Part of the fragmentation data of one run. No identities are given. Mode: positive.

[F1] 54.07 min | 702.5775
m/z height
184.0708 1.00
522.5169 0.62
284.2912 0.20
266.2804 0.08
256.2602 0.07
302.3018 0.05
339.2851 0.04
504.5060 0.03
124.9985 0.02

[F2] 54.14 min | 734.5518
m/z height
184.0732 1.00
184.9618 0.14
669.1342 0.08
619.0124 0.07
539.0880 0.07
637.3842 0.07
300.1790 0.07
359.2902 0.06
537.4439 0.05
711.1484 0.05
631.4229 0.04
658.3384 0.04
697.1832 0.04
136.0510 0.04
137.9161 0.03
633.1633 0.03
689.2441 0.03
626.4867 0.03
489.5559 0.03
468.9460 0.02
666.4065 0.02
624.1200 0.02
727.9058 0.02
656.6631 0.02

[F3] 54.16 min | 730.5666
m/z height
183.9974 1.00
292.3171 0.57
606.6971 0.11
670.2107 0.11
712.4279 0.08
494.4253 0.06
671.3401 0.06
290.2192 0.05
446.2065 0.05
588.5189 0.04
294.2592 0.03
557.4550 0.03
687.8186 0.03
209.8891 0.02
708.3018 0.02

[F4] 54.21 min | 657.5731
m/z height
95.0845 1.00
109.0999 0.53
121.0997 0.43
135.1151 0.33
93.0688 0.29
97.1001 0.26
107.0843 0.24
123.1155 0.18
149.1304 0.14
111.1156 0.10
91.0532 0.09
133.0996 0.09
125.0946 0.08
147.1148 0.08
137.1307 0.07
161.1308 0.06
105.0686 0.05
119.0843 0.05
175.1460 0.05
265.2489 0.05
99.0795 0.05
139.1101 0.04
657.5731 0.04
247.2386 0.04
163.1462 0.04
111.0791 0.04
151.1464 0.04
205.1923 0.03
97.0638 0.03
165.1616 0.02
219.2069 0.02
153.1260 0.02
177.1623 0.02

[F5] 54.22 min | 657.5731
m/z height
265.3186 1.00
375.4113 0.72
301.3132 0.59
339.3918 0.46
583.6827 0.43
347.3724 0.36
565.4923 0.31
219.1160 0.23
639.4142 0.19
601.6597 0.19
263.3161 0.18
643.4216 0.17
303.3441 0.17
235.2901 0.17
205.1733 0.17
357.6811 0.15
189.1911 0.14
175.2091 0.14
333.3083 0.13
193.1101 0.12
293.3453 0.12
279.1569 0.12
221.1388 0.12
171.0732 0.11
233.2061 0.11
158.1382 0.10
177.0233 0.10
209.1135 0.09
203.1874 0.09
391.3484 0.09
135.0824 0.09
319.3338 0.09
611.4779 0.09
227.1690 0.08
321.3032 0.08
389.4032 0.08

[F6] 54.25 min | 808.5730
m/z height
184.0032 1.00
749.5074 0.62
748.5428 0.14
625.5610 0.08
628.6987 0.04
747.6490 0.03
623.7581 0.02

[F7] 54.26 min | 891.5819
m/z height
832.6196 1.00
873.9634 0.62
743.7206 0.50
296.9893 0.46
465.4519 0.39
708.5442 0.39
866.6460 0.38
809.8871 0.32
831.5927 0.32
733.3962 0.31
315.2921 0.28
341.2241 0.23
609.3399 0.22
631.7857 0.20
583.5300 0.16
675.5449 0.12
262.1686 0.12
478.4293 0.11
426.3778 0.11
421.0126 0.11
723.1309 0.10
644.1517 0.08
387.0947 0.07
433.3813 0.07
457.3230 0.07
641.5765 0.06

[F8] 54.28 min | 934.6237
m/z height
576.7224 1.00
875.7679 0.76
842.3195 0.71
920.8135 0.66
684.1265 0.56
888.8307 0.54
877.7166 0.52
749.4773 0.51
740.7100 0.42
286.8453 0.36
796.9719 0.35
847.0447 0.32
737.7935 0.27
820.5452 0.21
405.1121 0.21
281.1013 0.19
610.3121 0.19
692.6193 0.17
595.2317 0.16
882.9240 0.15
715.4750 0.13
744.2388 0.12
628.3233 0.12

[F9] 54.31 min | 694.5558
m/z height
184.0710 1.00
185.0745 0.27
186.0752 0.12
124.9984 0.03

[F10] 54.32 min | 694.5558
m/z height
183.9994 1.00
185.1012 0.22
186.1278 0.16
483.4453 0.05
651.6578 0.03
411.7874 0.02
571.5292 0.02

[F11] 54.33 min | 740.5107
m/z height
184.0710 1.00
599.4952 0.82
313.2699 0.39
203.1767 0.06
239.2338 0.03
330.2750 0.03
95.0845 0.03
164.0062 0.03
119.0842 0.03
269.2229 0.02
598.4771 0.02
109.0999 0.02
367.2798 0.02

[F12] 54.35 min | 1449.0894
m/z height
692.6261 1.00
758.5623 0.70
759.6768 0.35
693.5970 0.22
772.6031 0.20
706.5893 0.13
941.7030 0.11
691.6270 0.08
760.6570 0.08
1391.0850 0.07
773.6595 0.07
690.5370 0.05
707.5527 0.04
875.6399 0.04
942.7711 0.03
704.6559 0.02
1392.1066 0.02
843.7118 0.02

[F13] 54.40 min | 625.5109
m/z height
339.2848 1.00
95.0844 0.95
119.0841 0.59
121.0997 0.59
91.0532 0.56
109.0999 0.50
93.0688 0.48
135.1151 0.48
105.0686 0.45
133.0995 0.43
107.0843 0.35
97.1000 0.31
203.1765 0.30
131.0839 0.24
149.1305 0.21
123.1153 0.19
117.0684 0.19
147.1149 0.18
625.5114 0.18
265.2490 0.18
145.0993 0.16
97.0637 0.13
111.1155 0.13
157.0991 0.11
393.2952 0.11
247.2388 0.11
171.1145 0.10
161.1304 0.10
143.0836 0.09
163.1459 0.09
175.1455 0.08
129.0684 0.08
137.1307 0.07
123.0791 0.07
159.1151 0.07
185.1296 0.06

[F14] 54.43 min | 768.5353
m/z height
627.5477 1.00
709.4974 0.46
184.0042 0.23
626.5907 0.15
585.5368 0.07
625.5898 0.07
670.5546 0.03

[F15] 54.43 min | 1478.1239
m/z height
692.5657 1.00
693.5881 1.00
785.5953 0.94
784.6036 0.70
786.5748 0.24
694.5920 0.20
799.6458 0.20
968.6672 0.15
798.5886 0.14
706.6015 0.10
707.5463 0.10
1418.0905 0.09
746.5822 0.09
732.5507 0.08
967.7054 0.08
1419.0482 0.05
969.6636 0.05
800.5981 0.04
876.6730 0.03
708.6808 0.03
870.6946 0.02
875.6124 0.02
760.5805 0.02
758.5909 0.02

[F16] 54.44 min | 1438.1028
m/z height
692.6217 1.00
746.6166 0.78
760.6233 0.16
706.6246 0.11
691.6772 0.11
747.6172 0.10
929.6528 0.10
690.5770 0.08
1379.1237 0.05
875.6377 0.03

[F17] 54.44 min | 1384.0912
m/z height
692.6292 1.00
706.6425 0.16
693.6152 0.10
875.6962 0.09
691.6987 0.06
690.6723 0.04
1325.1823 0.03
694.6099 0.03

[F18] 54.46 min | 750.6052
m/z height
184.0709 1.00
185.0744 0.36
186.0752 0.33
187.0789 0.07
359.2563 0.03
360.2573 0.03
188.0811 0.02

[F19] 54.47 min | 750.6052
m/z height
184.0460 1.00
185.1079 0.41
609.6050 0.36
652.6433 0.23
186.0608 0.16
390.4584 0.14
691.3148 0.13
388.2715 0.09
391.3120 0.08
565.7195 0.08
495.1167 0.07
626.5879 0.06
187.0450 0.05
512.4471 0.05
597.5018 0.05
464.3783 0.04
389.2146 0.04
523.4781 0.03
466.5179 0.03
482.2382 0.03
567.6000 0.03
485.3891 0.03
632.4231 0.03
732.5835 0.02
357.2744 0.02

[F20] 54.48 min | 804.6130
m/z height
761.6150 1.00
663.5740 0.83
745.8508 0.55
624.8253 0.47
621.5859 0.40
612.8100 0.31
679.3652 0.30
795.3982 0.30
637.5658 0.29
706.8047 0.21
466.1044 0.19
535.3522 0.16
382.6669 0.14
462.1364 0.14
748.1277 0.14
516.8093 0.13
284.1590 0.12
315.1412 0.12
539.8977 0.11
611.3884 0.10
493.1019 0.10
777.5918 0.09
448.2048 0.07
786.8494 0.06
399.3444 0.06
765.3158 0.06
368.7373 0.06
716.6420 0.04

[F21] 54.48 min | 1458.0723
m/z height
766.6368 1.00
692.5609 0.93
742.6787 0.56
716.6716 0.35
690.5519 0.17
601.5529 0.13
780.7812 0.12
768.7870 0.12
756.5182 0.11
1399.1346 0.11
949.7209 0.10
768.1776 0.10
706.5084 0.08
1375.1775 0.06
575.5417 0.06
717.6002 0.05
704.6943 0.05
1399.9445 0.04
694.6503 0.04
693.2599 0.04
899.6479 0.04
1090.9003 0.04
764.6671 0.04
763.7533 0.03
700.6687 0.03
1432.3441 0.03
1398.0164 0.03
875.8164 0.03
761.7048 0.03
1448.4351 0.03
754.6215 0.03
1185.8093 0.03
730.6404 0.03
827.7294 0.02
890.7063 0.02
1439.6318 0.02

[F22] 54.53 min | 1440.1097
m/z height
693.6139 1.00
692.6417 0.90
747.6259 0.72
746.6470 0.56
694.5835 0.19
748.5962 0.16
761.6524 0.16
930.7388 0.12
706.6063 0.11
760.6904 0.10
707.6785 0.10
1380.1278 0.07
929.6697 0.07
762.7054 0.04
1381.0938 0.03
876.7603 0.03
931.7695 0.03
875.7164 0.02

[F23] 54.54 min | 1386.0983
m/z height
693.6009 1.00
692.6125 0.74
694.5665 0.37
707.6069 0.15
706.6110 0.11
876.6904 0.08
708.5773 0.05
875.6464 0.05
877.7489 0.03
1327.2048 0.03
1326.1793 0.03

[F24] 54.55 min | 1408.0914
m/z height
692.6061 1.00
716.5730 0.72
730.5987 0.13
706.5760 0.09
899.6256 0.07
875.5983 0.05
1349.1002 0.04
691.7675 0.04
717.5928 0.04
690.6007 0.03

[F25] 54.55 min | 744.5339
m/z height
603.5554 1.00
183.9759 0.77
602.8315 0.34
185.0500 0.11
601.5363 0.09
186.0323 0.04
701.5966 0.04
684.5267 0.04
647.4956 0.03
726.2209 0.02

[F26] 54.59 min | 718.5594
m/z height
184.0366 1.00
185.0706 0.18
718.5697 0.09
477.1262 0.06
186.0291 0.05
658.4746 0.04
619.6587 0.04
535.5229 0.03
657.7169 0.03
659.5200 0.03
565.0211 0.02
450.4406 0.02

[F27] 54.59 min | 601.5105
m/z height
95.0845 1.00
601.5116 0.98
109.1000 0.63
121.0998 0.45
135.1152 0.44
123.1154 0.39
97.1001 0.31
265.2495 0.29
149.1306 0.26
93.0689 0.25
107.0843 0.23
263.2336 0.21
111.1156 0.17
133.0997 0.16
137.1308 0.16
163.1461 0.16
247.2390 0.13
161.1306 0.13
147.1150 0.12
175.1458 0.11
151.1463 0.10
119.0843 0.09
153.1255 0.08
105.0687 0.08
91.0532 0.08
177.1618 0.07
245.2232 0.07
165.1615 0.06
97.0638 0.05
111.0793 0.05
113.0950 0.04
99.0793 0.04
125.0945 0.03
189.1614 0.03
167.1409 0.03
139.1100 0.03

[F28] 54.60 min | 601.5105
m/z height
265.2489 1.00
319.3055 0.80
263.1596 0.70
527.4756 0.34
545.4858 0.25
247.2417 0.23
245.2463 0.18
149.0833 0.15
321.3602 0.15
133.0454 0.14
135.0567 0.13
177.0423 0.11
163.1288 0.10
137.1206 0.09
301.2500 0.09
161.0015 0.08
509.4663 0.07
165.1466 0.07
235.1331 0.06
175.1593 0.05
203.1805 0.05
189.0919 0.05
201.2516 0.05
153.1664 0.04
193.2295 0.04
303.2486 0.04
191.0716 0.04
528.5351 0.04
249.2810 0.04
264.1361 0.03
491.2942 0.03
277.2130 0.03
583.6865 0.03
251.1731 0.03
221.1978 0.03
314.2969 0.03

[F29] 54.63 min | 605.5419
m/z height
605.5421 1.00
95.0844 0.47
109.0999 0.33
97.1000 0.25
265.2491 0.21
121.0996 0.19
135.1150 0.18
123.1153 0.17
111.1155 0.15
149.1305 0.09
247.2386 0.09
267.2648 0.08
137.1306 0.06
93.0688 0.06
151.1460 0.06
107.0843 0.05
165.1618 0.04
163.1458 0.04
153.1254 0.04
125.1307 0.03
249.2541 0.02
111.0793 0.01
167.1412 0.01
99.0795 0.01
179.1769 0.01
127.1102 0.01
191.1770 0.01
139.1096 0.01
177.1617 0.01

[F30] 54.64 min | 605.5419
m/z height
265.2310 1.00
267.3020 0.38
341.3786 0.19
321.3233 0.17
247.2999 0.16
531.6614 0.12
266.3190 0.08
249.2385 0.07
177.1758 0.06
179.2178 0.06
149.1047 0.05
549.7355 0.05
153.1315 0.05
137.0303 0.05
285.2965 0.05
165.1813 0.04
237.2437 0.04
191.1882 0.04
163.1191 0.03
303.0975 0.03
151.1283 0.03
532.7465 0.03
587.7361 0.03
139.1188 0.03
263.2809 0.02
323.3672 0.02
183.1718 0.02

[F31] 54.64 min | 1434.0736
m/z height
692.5934 1.00
742.6347 0.91
743.5970 0.57
693.6055 0.49
718.6242 0.42
717.6539 0.35
716.5974 0.32
719.6504 0.14
756.6709 0.14
925.6577 0.12
706.6458 0.10
757.6675 0.09
707.7013 0.08
1376.3009 0.07
732.6978 0.05
731.7553 0.05
875.6300 0.05
876.7181 0.04
926.7889 0.04
730.8152 0.04
1375.0980 0.04
744.5742 0.03
694.7115 0.03
899.6631 0.03
828.8533 0.03
901.1539 0.02
827.4316 0.02
915.8059 0.02

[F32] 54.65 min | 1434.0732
m/z height
742.6291 1.00
692.6007 0.79
717.5765 0.67
716.6332 0.66
718.6130 0.37
731.8005 0.14
730.6470 0.12
756.6281 0.12
706.7051 0.12
1375.1469 0.09
925.7561 0.07
732.7260 0.07
875.6161 0.06
690.5667 0.05
899.7583 0.05
866.7673 0.04
743.7216 0.04
741.7696 0.03
1374.3866 0.03
900.8409 0.02

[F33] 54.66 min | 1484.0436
m/z height
601.5610 1.00
742.5090 0.80
692.5809 0.21
693.6424 0.13
791.5840 0.13
790.5908 0.11
792.6624 0.11
768.6779 0.03
694.6154 0.03
805.6497 0.02
974.6898 0.02
804.6609 0.02
716.6111 0.02

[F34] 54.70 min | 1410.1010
m/z height
692.5958 1.00
693.5825 0.91
717.5973 0.66
716.5913 0.50
718.5736 0.38
694.6583 0.18
730.6327 0.13
707.6088 0.12
706.6550 0.12
731.6028 0.10
900.6813 0.10
1350.3011 0.07
899.6968 0.06
875.7333 0.06
732.6106 0.06
876.6593 0.06
901.7000 0.05
1351.2439 0.04
708.6804 0.02

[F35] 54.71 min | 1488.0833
m/z height
772.6472 1.00
716.5874 0.64
742.5939 0.52
784.7620 0.36
704.7035 0.32
746.6101 0.30
796.6803 0.25
967.7253 0.20
692.5575 0.17
730.6283 0.17
786.7212 0.17
794.6964 0.15
955.6609 0.12
693.5900 0.12
758.5995 0.11
1429.3280 0.11
793.5714 0.11
1428.6077 0.10
798.6792 0.10
795.7181 0.10
718.5646 0.10
770.6564 0.09
756.7288 0.09
784.1075 0.09
694.6662 0.08
968.9092 0.07
703.7266 0.07
785.6392 0.06
695.6467 0.06
717.4653 0.05
768.8131 0.05
792.7478 0.05
706.6257 0.04
732.8030 0.04
769.6318 0.04
744.6154 0.04

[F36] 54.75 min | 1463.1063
m/z height
692.6060 1.00
772.5797 0.89
746.6010 0.81
747.6136 0.73
717.5983 0.59
716.6162 0.55
718.5872 0.46
786.7289 0.18
706.6458 0.15
761.7153 0.15
760.6484 0.14
748.7014 0.12
732.5929 0.12
955.8065 0.11
730.6169 0.10
731.6270 0.10
1404.0441 0.09
1405.0552 0.09
929.7673 0.07
773.6367 0.06
758.6797 0.05
705.6359 0.04
930.7885 0.04
900.6912 0.04
759.6742 0.04
693.5974 0.04
690.6460 0.03
941.5601 0.03
691.6705 0.03
899.6838 0.02
770.6841 0.02
704.6490 0.02

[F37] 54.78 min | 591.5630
m/z height
265.2952 1.00
309.2367 0.97
321.3333 0.63
281.2236 0.56
251.1521 0.56
253.2396 0.55
267.3048 0.45
349.2177 0.38
574.4536 0.38
211.2447 0.26
307.2660 0.25
197.2391 0.23
323.3095 0.22
137.0080 0.22
169.1766 0.21
327.2814 0.20
153.1664 0.19
488.7621 0.18
341.3288 0.17
517.5494 0.16
179.2257 0.15
285.3553 0.15
247.2635 0.14
249.1147 0.14
575.4366 0.13
181.1670 0.13
573.6826 0.13
113.1196 0.13
379.2402 0.13
357.4093 0.12
275.2087 0.11
283.3525 0.11
337.1983 0.11
284.2995 0.11
528.5383 0.10
483.8221 0.10

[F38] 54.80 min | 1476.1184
m/z height
692.5464 1.00
784.6372 0.73
798.6694 0.15
967.7213 0.12
706.5920 0.11
758.6155 0.10
759.6144 0.10
716.5837 0.09
717.6324 0.07
1417.1934 0.06
785.5776 0.05
718.7094 0.05
690.6083 0.03
783.9910 0.03
875.7310 0.03

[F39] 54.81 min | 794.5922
m/z height
735.5215 1.00
184.0135 0.45
611.6307 0.15
185.0246 0.12
653.6059 0.06
185.9912 0.05

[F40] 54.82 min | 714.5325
m/z height
146.9799 1.00
655.4584 0.91
509.4862 0.82
184.0709 0.31
531.4675 0.23
714.5316 0.07
211.2027 0.04
95.0844 0.02

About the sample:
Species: Homo sapiens
Instrument: LTQ Orbitrap Velos
Extract: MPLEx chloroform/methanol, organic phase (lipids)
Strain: Calu-3
Time: 24 h
Method: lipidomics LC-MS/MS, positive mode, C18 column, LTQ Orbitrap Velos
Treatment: mock infection
Material: cultured lung cells, lipid extract
Project: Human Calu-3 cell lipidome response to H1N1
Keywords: omics, lipidomics, H7N9
